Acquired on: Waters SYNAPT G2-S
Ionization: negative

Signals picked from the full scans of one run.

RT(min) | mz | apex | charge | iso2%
0.93 | 188.056 | 6.4e4 | 1 | 1
0.97 | 236.023 | 7.3e4 | 1 | 5
1.00 | 173.986 | 1.1e5 | 1 | 4
1.10 | 180.034 | 1.7e5 | 1 | 4
1.12 | 254.982 | 5.5e4 | - | -
1.13 | 249.008 | 1.5e5 | 1 | 5
1.13 | 229.036 | 5.0e4 | 1 | 4
1.15 | 178.018 | 8.1e5 | 1 | 3
1.17 | 191.020 | 6.4e5 | 1 | 1
1.17 | 351.059 | 2.7e5 | 1 | 3
1.17 | 111.008 | 1.4e5 | 1 | 1
1.20 | 405.031 | 4.5e4 | 1 | 5
1.22 | 194.960 | 3.4e4 | 1 | 5
1.24 | 333.089 | 5.8e4 | 1 | 5
1.27 | 249.008 | 1.7e5 | 1 | 4
1.32 | 260.024 | 1.1e5 | 1 | 4
1.32 | 277.040 | 5.4e4 | 1 | 9
1.39 | 173.986 | 8.0e4 | 1 | 4
1.39 | 188.986 | 6.8e4 | 1 | 4
1.39 | 269.126 | 5.6e4 | 1 | 2
1.44 | 303.030 | 3.5e4 | 1 | 4
1.45 | 250.058 | 4.2e4 | 1 | -
1.45 | 250.040 | 4.1e4 | 1 | 4
1.54 | 263.024 | 2.3e5 | 1 | 4
1.54 | 305.046 | 7.0e4 | 1 | 6
1.54 | 265.120 | 6.4e4 | 1 | 2
1.63 | 324.074 | 7.1e4 | 1 | 3
1.63 | 279.996 | 3.2e4 | 1 | 9
1.72 | 160.991 | 9.8e4 | 1 | 4
1.76 | 244.999 | 3.7e4 | 1 | 2
1.77 | 191.002 | 1.7e5 | 1 | 4
1.83 | 263.024 | 6.0e4 | 1 | 3
1.86 | 222.008 | 3.5e4 | - | -
1.89 | 160.991 | 3.8e4 | 1 | 4
2.00 | 182.046 | 1.3e5 | 1 | 1
2.00 | 138.056 | 7.7e4 | 1 | -
2.00 | 267.074 | 5.8e4 | 1 | -
2.01 | 147.066 | 5.3e4 | 1 | -
2.03 | 230.115 | 3.7e4 | 1 | -
2.06 | 194.049 | 9.1e4 | 1 | 4
2.06 | 261.044 | 5.5e4 | 1 | -
2.08 | 192.033 | 3.9e5 | 1 | 3
2.08 | 376.014 | 3.3e4 | 1 | -
2.09 | 287.088 | 3.8e4 | 1 | -
2.11 | 160.991 | 2.6e6 | 1 | 3
2.11 | 239.023 | 3.5e4 | 1 | 6
2.13 | 344.972 | 1.4e5 | 1 | 9
2.16 | 510.087 | 8.4e4 | 1 | 12
2.18 | 258.992 | 4.3e5 | 1 | 4
2.20 | 280.973 | 4.9e4 | 1 | 6
2.25 | 328.045 | 2.1e5 | 1 | 2
2.35 | 181.036 | 2.7e5 | 1 | 1
2.35 | 235.035 | 5.8e4 | 1 | 2
2.45 | 348.087 | 1.9e5 | 1 | 6
2.47 | 218.996 | 5.7e4 | 1 | 4
2.53 | 188.092 | 6.7e4 | 1 | 1
2.79 | 215.103 | 1.3e5 | 1 | -
2.79 | 264.016 | 3.3e4 | - | -
2.79 | 144.066 | 3.3e4 | 1 | -
2.82 | 246.991 | 3.4e4 | 1 | -
2.89 | 203.001 | 1.3e5 | 1 | 4
2.91 | 204.981 | 6.0e4 | 1 | 5
2.99 | 160.991 | 1.1e5 | 1 | 4
3.04 | 283.069 | 2.7e5 | 1 | 2
3.04 | 403.019 | 5.9e4 | 1 | 6
3.07 | 381.036 | 1.4e5 | 1 | 6
3.17 | 246.992 | 1.9e5 | 1 | 5
3.19 | 167.035 | 8.0e4 | 1 | 1
3.23 | 204.033 | 3.2e4 | 1 | 6
3.24 | 325.108 | 7.4e4 | 1 | 5
3.26 | 227.997 | 6.7e4 | 1 | 4
3.28 | 428.099 | 8.4e4 | 1 | 7
3.29 | 330.131 | 3.8e5 | 1 | 2
3.41 | 232.977 | 6.0e5 | 1 | 3
3.41 | 153.019 | 1.2e5 | 1 | 1
3.44 | 188.002 | 6.6e4 | 1 | 4
3.44 | 291.019 | 5.6e4 | 1 | 5
3.46 | 168.030 | 2.7e5 | 1 | 1
3.46 | 359.051 | 7.9e4 | 1 | 3
3.46 | 287.981 | 4.8e4 | 1 | -
3.51 | 283.069 | 2.4e5 | 1 | 1
3.53 | 183.030 | 1.7e5 | 1 | 1
3.53 | 139.040 | 5.2e4 | 1 | 1
3.65 | 335.093 | 9.6e4 | 1 | 6
3.65 | 216.981 | 5.9e4 | 1 | 4
3.72 | 263.024 | 1.9e5 | 1 | -
3.78 | 261.008 | 4.5e4 | 1 | 4
3.83 | 188.986 | 4.9e5 | 1 | 3
3.83 | 109.029 | 3.3e4 | 1 | -
3.87 | 263.024 | 2.7e5 | 1 | 4
3.92 | 365.019 | 3.2e4 | 1 | 8
4.00 | 263.078 | 1.9e5 | 1 | 2
4.00 | 324.094 | 1.7e5 | 1 | 2
4.00 | 444.045 | 4.6e4 | 1 | 7
4.05 | 330.131 | 4.8e4 | 1 | 2
4.20 | 174.077 | 6.4e4 | 1 | 1
4.22 | 233.012 | 6.8e4 | 1 | 5
4.34 | 229.119 | 2.6e5 | 1 | 1
4.44 | 247.028 | 1.1e5 | 1 | 4
4.49 | 231.992 | 4.6e4 | 1 | 5
